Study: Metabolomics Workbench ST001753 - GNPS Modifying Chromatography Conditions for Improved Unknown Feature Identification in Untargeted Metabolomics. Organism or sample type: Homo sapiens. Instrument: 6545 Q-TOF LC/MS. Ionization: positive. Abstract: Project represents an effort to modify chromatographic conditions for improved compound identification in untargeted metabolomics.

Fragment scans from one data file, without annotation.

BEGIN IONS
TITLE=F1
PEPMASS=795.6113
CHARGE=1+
795.6075 100
184.0727 98
185.0761 13
86.0960 2
END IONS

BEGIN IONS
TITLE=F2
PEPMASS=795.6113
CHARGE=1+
795.6066 100
184.0726 95
185.0758 12
END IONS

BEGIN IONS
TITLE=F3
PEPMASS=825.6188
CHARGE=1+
825.6177 100
184.0721 83
185.0761 14
544.3352 6
794.6088 2
END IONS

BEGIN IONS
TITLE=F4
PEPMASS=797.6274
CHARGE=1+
797.6252 100
184.0730 90
185.0760 12
86.0963 2
END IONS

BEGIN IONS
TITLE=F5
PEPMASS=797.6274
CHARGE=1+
797.6252 100
184.0727 90
185.0763 12
END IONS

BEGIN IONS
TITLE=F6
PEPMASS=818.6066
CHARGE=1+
818.6033 100
759.5284 21
86.0961 3
635.5333 2
146.9810 2
635.4851 2
373.6827 2
613.5505 2
57.0709 2
760.5364 2
760.5570 1
269.2237 1
71.0841 1
71.0710 1
85.1003 1
775.5148 1
759.7340 1
583.2380 1
END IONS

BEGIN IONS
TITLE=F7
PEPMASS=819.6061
819.6043 100
184.0719 33
760.5274 22
636.5461 8
86.0973 4
759.5392 3
504.3466 3
810.5676 3
146.9818 3
508.3670 2
677.9488 2
761.5302 2
776.5186 2
241.0394 2
117.0649 1
614.5547 1
71.0850 1
503.3090 1
END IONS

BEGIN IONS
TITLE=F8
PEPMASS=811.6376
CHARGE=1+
184.0730 100
752.5270 4
146.9815 2
86.0961 2
END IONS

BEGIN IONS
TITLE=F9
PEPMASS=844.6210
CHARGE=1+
844.6170 100
785.5448 18
184.0731 4
86.0971 2
530.3119 2
661.5499 2
738.7258 1
104.1028 1
555.3595 1
69.0713 1
530.8320 1
146.9800 1
833.6250 1
739.3428 1
105.0700 1
206.0157 1
786.5495 1
57.0693 1
END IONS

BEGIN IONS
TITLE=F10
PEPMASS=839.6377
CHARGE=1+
839.6337 100
184.0725 64
185.0759 10
END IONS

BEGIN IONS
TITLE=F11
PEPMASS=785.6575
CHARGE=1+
184.0726 100
785.6514 27
767.6569 23
605.6042 16
264.2675 6
265.2697 5
587.5961 4
768.6586 3
604.6003 3
185.0768 2
END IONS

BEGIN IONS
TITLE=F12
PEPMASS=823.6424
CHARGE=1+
823.6385 100
184.0728 75
185.0761 11
END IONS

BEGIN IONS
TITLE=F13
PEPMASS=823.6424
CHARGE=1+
823.6401 100
184.0727 81
185.0758 10
END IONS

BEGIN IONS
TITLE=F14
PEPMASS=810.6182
184.0725 100
810.6205 20
751.5208 3
751.5762 2
END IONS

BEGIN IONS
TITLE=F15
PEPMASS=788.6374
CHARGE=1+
184.0728 100
185.0764 7
END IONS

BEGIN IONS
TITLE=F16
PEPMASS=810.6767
184.0723 100
792.6702 39
630.6169 27
264.2662 15
612.6050 7
793.6744 7
631.6169 3
751.5281 3
104.1067 2
END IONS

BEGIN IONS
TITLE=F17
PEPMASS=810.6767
184.0725 100
792.6702 29
630.6177 23
612.6056 7
264.2687 6
793.6743 4
751.5252 3
631.6212 3
END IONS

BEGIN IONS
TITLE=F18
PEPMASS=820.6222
820.6178 100
761.5433 17
762.5701 7
86.0971 6
146.9818 2
637.5533 2
184.0719 2
615.5721 1
57.0697 1
638.5785 1
END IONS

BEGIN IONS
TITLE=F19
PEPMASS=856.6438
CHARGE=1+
856.6408 100
184.0723 70
END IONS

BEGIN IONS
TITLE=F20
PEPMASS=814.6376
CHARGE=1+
814.6328 100
184.0729 80
END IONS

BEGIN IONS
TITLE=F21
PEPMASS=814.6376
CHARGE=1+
814.6330 100
184.0730 78
END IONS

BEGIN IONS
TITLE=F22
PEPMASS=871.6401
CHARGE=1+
871.6376 100
812.5656 16
86.0971 3
688.5690 3
666.5888 2
428.1500 2
42.0422 2
837.1021 1
283.0163 1
184.0732 1
57.0688 1
811.5531 1
457.8035 1
95.0821 1
837.5965 1
848.6019 1
67.0527 1
812.4638 1
END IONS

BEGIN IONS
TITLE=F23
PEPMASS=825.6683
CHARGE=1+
184.0728 100
185.0761 9
404.1985 3
END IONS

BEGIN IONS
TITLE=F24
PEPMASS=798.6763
184.0727 100
780.6725 20
618.6183 10
619.6241 6
781.6729 6
600.6062 6
264.2695 5
86.0962 4
45.0345 2
585.7087 2
END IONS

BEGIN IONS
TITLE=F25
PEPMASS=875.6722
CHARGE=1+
875.6675 100
184.0731 65
185.0741 21
615.5296 10
867.0821 6
852.1364 4
104.1036 3
612.4523 3
836.6599 3
784.3016 2
573.4765 2
363.2918 2
END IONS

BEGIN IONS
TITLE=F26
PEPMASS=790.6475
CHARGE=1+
184.0727 100
185.0765 13
186.0759 6
END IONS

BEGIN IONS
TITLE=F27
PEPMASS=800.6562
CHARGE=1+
184.0727 100
800.6523 71
185.0777 3
END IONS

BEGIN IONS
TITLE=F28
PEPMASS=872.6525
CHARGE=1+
872.6489 100
184.0719 17
813.5744 13
814.5756 3
86.0964 3
81.0689 2
667.5952 1
98.9809 1
611.5323 1
689.5729 1
123.1118 1
836.6602 1
547.4587 1
95.0824 1
109.1004 1
124.9958 1
121.0979 1
END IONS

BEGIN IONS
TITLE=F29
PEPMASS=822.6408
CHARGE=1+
822.6341 100
184.0732 30
763.5601 11
809.6505 9
86.0962 5
493.4231 4
810.6503 4
397.9684 4
764.5826 3
185.0730 3
615.4874 2
652.5883 2
810.5751 2
57.0686 2
639.5848 2
146.9819 2
776.5936 2
640.5919 2
END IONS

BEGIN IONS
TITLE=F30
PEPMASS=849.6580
849.6544 100
184.0726 93
185.0760 9
END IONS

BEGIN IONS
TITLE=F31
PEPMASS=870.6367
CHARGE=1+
870.6332 100
811.5588 14
146.9803 3
86.0961 2
812.5635 2
687.5696 1
184.0704 1
95.0852 1
END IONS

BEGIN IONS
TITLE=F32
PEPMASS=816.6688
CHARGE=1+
184.0727 100
185.0753 7
186.0772 4
86.0961 2
END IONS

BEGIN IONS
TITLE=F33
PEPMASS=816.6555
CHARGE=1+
184.0723 100
816.6479 94
185.0758 8
186.0766 3
END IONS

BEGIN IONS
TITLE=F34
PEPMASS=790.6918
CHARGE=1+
184.0724 100
790.6857 57
185.0756 13
END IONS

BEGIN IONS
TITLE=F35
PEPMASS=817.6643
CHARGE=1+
184.0719 100
185.0755 19
186.0767 11
END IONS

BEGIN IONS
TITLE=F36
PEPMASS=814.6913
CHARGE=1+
184.0727 100
814.6871 48
185.0757 10
END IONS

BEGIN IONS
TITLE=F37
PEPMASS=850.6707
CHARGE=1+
850.6688 100
184.0727 82
END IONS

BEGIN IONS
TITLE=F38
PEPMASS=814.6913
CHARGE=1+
184.0727 100
814.6880 49
185.0759 12
END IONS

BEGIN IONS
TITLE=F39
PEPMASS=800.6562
184.0725 100
800.6507 45
END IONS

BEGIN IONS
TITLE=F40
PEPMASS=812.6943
184.0727 100
794.6862 34
632.6326 24
264.2678 9
795.6900 6
614.6207 5
633.6377 3
753.5937 2
END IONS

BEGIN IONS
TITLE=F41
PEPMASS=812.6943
184.0725 100
794.6863 38
632.6330 25
264.2664 9
795.6881 9
614.6208 6
633.6351 4
60.0799 2
753.6009 2
END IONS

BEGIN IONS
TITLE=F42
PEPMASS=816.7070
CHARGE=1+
184.0728 100
816.7026 59
185.0763 14
END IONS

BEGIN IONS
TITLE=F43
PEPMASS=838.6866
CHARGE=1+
838.6813 100
184.0727 17
779.6040 13
655.6146 4
86.0952 3
530.3229 3
518.3195 2
411.2073 2
529.3279 2
529.8234 2
206.0141 2
530.8181 2
71.0728 2
821.7043 1
206.0501 1
313.2115 1
362.9193 1
780.6095 1
END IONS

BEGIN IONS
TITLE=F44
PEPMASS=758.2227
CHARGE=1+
281.0503 100
758.2189 93
503.1058 73
184.0721 67
429.0873 47
355.0698 38
341.0161 23
504.1051 20
221.0842 18
415.0335 15
147.0645 14
295.1009 12
430.0892 6
282.0515 5
73.0472 5
356.0630 5
369.1204 4
207.0308 3
END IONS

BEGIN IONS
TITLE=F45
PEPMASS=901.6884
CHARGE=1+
901.6855 100
184.0725 53
603.5317 8
185.0756 5
END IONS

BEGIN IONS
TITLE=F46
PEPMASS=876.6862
876.6827 100
184.0726 70
185.0760 2
END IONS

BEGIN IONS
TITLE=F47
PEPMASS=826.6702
184.0725 100
826.6669 84
END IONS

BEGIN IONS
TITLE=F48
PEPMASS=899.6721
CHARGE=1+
899.6687 100
840.5922 11
86.0959 2
716.6016 2
184.0719 1
146.9816 1
841.5990 1
839.5846 1
END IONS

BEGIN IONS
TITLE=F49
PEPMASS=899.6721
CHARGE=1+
899.6686 100
840.5931 11
86.0966 2
716.6001 2
146.9821 1
839.5839 1
184.0729 1
841.5967 1
694.6204 1
END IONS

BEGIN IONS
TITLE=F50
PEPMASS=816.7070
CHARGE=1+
184.0724 100
816.7017 55
185.0754 12
END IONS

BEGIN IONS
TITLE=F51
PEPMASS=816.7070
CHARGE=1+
184.0723 100
816.7023 55
185.0753 12
END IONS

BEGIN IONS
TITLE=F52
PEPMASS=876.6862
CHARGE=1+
876.6803 100
184.0722 76
86.0956 2
END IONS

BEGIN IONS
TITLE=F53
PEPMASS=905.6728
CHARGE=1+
837.6796 100
905.6695 25
838.6801 18
628.5394 9
778.6069 7
627.5380 3
629.5264 3
605.5400 3
838.0699 2
END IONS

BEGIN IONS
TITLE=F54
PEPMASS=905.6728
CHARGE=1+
837.6810 100
838.6876 21
905.6680 16
628.5364 10
627.5374 3
778.5994 3
654.6070 2
838.0054 2
END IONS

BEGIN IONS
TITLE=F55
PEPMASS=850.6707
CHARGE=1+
850.6671 100
184.0732 63
837.6829 5
838.6808 4
564.4382 3
185.0727 3
186.2166 3
174.9500 2
157.0980 2
791.5893 2
526.3240 2
202.1153 2
783.5671 2
827.0852 2
782.5564 2
839.6794 2
661.9467 2
723.4871 2
END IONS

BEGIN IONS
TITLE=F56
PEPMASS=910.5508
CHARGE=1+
910.5454 100
283.0171 18
650.5191 12
86.0954 3
641.3905 3
284.0207 3
104.1057 2
626.3829 2
627.5285 2
46.0638 2
837.6771 2
203.0500 2
586.8120 2
649.5035 2
838.6828 2
395.3081 2
864.6238 2
864.6592 1
END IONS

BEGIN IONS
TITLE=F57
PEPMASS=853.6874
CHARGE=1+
853.6805 100
184.0720 51
185.0762 12
794.5817 7
206.0534 6
388.6750 4
537.3253 4
113.0895 3
162.9541 2
401.2149 2
577.5112 2
71.0732 2
186.0745 2
831.5135 2
104.1037 2
124.9996 2
823.4646 1
548.4041 1
END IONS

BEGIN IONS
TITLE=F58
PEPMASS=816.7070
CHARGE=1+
184.0728 100
816.7032 58
185.0755 14
86.0962 2
END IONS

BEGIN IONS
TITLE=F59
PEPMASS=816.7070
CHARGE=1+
184.0729 100
816.7033 52
185.0759 13
END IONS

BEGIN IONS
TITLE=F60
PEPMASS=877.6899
877.6846 100
184.0725 96
185.0763 6
86.0965 3
548.4695 2
END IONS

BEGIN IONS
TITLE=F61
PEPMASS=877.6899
184.0726 100
877.6842 95
185.0745 6
END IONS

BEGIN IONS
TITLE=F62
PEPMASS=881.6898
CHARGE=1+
881.6844 100
184.0711 13
186.0768 4
847.6708 3
185.0756 3
604.5344 2
519.4302 2
100.1102 2
546.4519 2
859.1553 1
544.3341 1
863.6860 1
196.1195 1
96.0881 1
289.1679 1
154.1269 1
493.3980 1
627.4616 1
END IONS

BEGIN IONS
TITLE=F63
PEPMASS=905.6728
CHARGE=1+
837.6812 100
905.6785 64
628.5385 23
838.6829 18
778.6127 7
629.5462 5
627.5273 5
86.0971 3
615.4877 3
746.5853 3
576.5077 3
46.0648 3
123.1157 3
184.0707 2
871.6714 2
607.5533 2
309.2127 2
605.5395 2
END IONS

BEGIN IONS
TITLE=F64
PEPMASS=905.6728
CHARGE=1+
837.6794 100
905.6793 58
838.6853 20
628.5360 18
870.7224 8
184.0715 6
629.5492 6
614.4791 6
606.5493 6
46.0650 5
778.6066 5
277.2126 4
605.5366 4
576.5010 4
587.4633 3
613.4850 3
654.6130 3
121.0982 3
END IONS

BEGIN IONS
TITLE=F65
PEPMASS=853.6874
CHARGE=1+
853.6851 100
184.0725 63
185.0760 11
124.9992 1
END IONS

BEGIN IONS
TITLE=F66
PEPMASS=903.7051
903.7006 100
184.0724 57
185.0753 6
604.5359 5
627.5337 3
603.5333 3
END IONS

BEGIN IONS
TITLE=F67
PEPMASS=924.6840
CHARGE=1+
924.6805 100
865.6038 13
86.0966 3
866.6029 2
741.6120 1
837.6744 1
742.6124 1
57.0706 1
355.3196 1
END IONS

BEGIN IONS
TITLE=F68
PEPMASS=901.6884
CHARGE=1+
901.6842 100
842.6089 11
86.0960 2
184.0726 2
146.9815 2
718.6165 2
843.6071 1
841.5998 1
603.5287 1
71.0857 1
END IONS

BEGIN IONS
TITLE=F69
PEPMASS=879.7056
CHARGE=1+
879.7027 100
184.0724 52
185.0756 6
86.0962 2
END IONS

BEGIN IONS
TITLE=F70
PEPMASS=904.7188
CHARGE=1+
904.7119 100
184.0723 73
627.5304 19
605.5365 5
604.5362 5
628.5356 3
577.5151 3
341.3052 3
869.7089 3
46.0648 2
613.4769 2
575.4976 2
837.6752 2
603.5305 2
END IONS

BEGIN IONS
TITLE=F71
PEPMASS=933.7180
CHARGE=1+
933.7131 100
286.9879 2
898.6953 2
653.4678 1
46.0662 1
47.0703 1
333.1998 1
774.6199 1
613.4822 1
644.4655 1
289.1767 1
365.2443 1
618.4614 1
123.1167 1
272.2027 1
651.4509 1
880.7206 1
END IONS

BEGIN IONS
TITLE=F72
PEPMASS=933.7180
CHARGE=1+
933.7138 100
898.7068 2
286.9869 1
197.2122 1
774.6189 1
337.2712 1
772.6207 1
93.0697 1
653.4737 1
60.0824 1
595.4687 1
46.0645 1
898.6638 1
616.4883 1
END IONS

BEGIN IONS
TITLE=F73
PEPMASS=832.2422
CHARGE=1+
355.0681 100
832.2381 61
281.0495 25
221.0828 21
184.0723 16
503.1066 15
429.0876 13
356.0683 8
577.1260 7
185.0768 5
73.0471 4
341.0159 4
415.0355 4
295.1015 3
147.0654 3
186.0754 3
207.0296 2
266.9951 2
END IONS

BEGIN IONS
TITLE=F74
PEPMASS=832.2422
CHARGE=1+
355.0690 100
832.2389 55
184.0725 39
221.0832 31
281.0493 31
429.0885 14
503.1032 13
356.0707 9
185.0782 9
415.0347 8
577.1270 6
206.0189 6
295.1016 5
186.0772 4
747.4933 4
504.1105 4
369.1232 3
147.0663 3
END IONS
